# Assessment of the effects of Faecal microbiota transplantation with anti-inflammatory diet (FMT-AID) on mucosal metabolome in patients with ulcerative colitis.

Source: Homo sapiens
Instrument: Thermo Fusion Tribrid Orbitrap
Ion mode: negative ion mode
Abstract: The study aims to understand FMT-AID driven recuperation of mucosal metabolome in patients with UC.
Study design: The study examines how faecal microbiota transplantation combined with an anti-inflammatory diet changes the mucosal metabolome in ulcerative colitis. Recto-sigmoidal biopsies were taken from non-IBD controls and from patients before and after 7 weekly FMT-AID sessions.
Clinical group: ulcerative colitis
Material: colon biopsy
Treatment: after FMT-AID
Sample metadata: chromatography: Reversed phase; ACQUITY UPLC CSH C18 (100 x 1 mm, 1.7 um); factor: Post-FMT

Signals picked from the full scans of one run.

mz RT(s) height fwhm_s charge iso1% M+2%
447.1925 284 3.6e4 7 - - -
88.0039 284 3.4e4 355 - - -
670.3182 284 3.0e4 7 - - -
326.1249 284 1.4e4 33 - - -
169.0869 284 1.3e4 73 - - -
207.0510 286 3.4e4 73 - - -
262.0393 286 3.1e4 10 - - -
244.0286 286 2.4e4 12 - - -
321.0497 286 1.8e4 68 - - -
572.3420 286 1.5e4 7 - - -
242.8519 286 1.3e4 45 - - -
186.9036 288 7.4e4 43 - - -
142.9137 288 6.0e4 45 - - -
278.8286 288 3.0e4 40 - - -
190.0179 288 2.4e4 29 - - -
280.8256 288 2.1e4 40 - - -
231.1350 288 1.5e4 16 - - -
228.8460 288 1.5e4 35 - - -
185.8453 288 1.4e4 42 - - -
149.0647 288 1.3e4 120 - - -
180.8785 288 1.3e4 31 - - -
102.9334 288 1.1e4 17 - - -
105.0191 288 1.1e4 24 - - -
338.0997 288 1.0e4 10 - - -
158.0822 289 1.2e5 23 - - -
120.0665 289 3.4e4 343 - - -
100.0040 289 1.8e4 258 - - -
154.0508 289 1.3e4 88 - - -
113.0607 289 1.2e4 73 - - -
138.0559 289 1.1e4 47 - - -
225.0881 291 8.7e4 9 - - -
297.0731 291 2.4e4 49 - - -
221.0932 291 2.4e4 9 - - -
142.9532 291 1.6e4 45 - - -
288.8575 291 1.2e4 35 - - -
201.1133 291 1.0e4 47 - - -
360.0720 291 1.0e4 24 - - -
103.0036 291 1.0e4 62 - - -
595.1430 293 1.6e5 14 1 21 -
278.1070 293 2.4e4 7 - - -
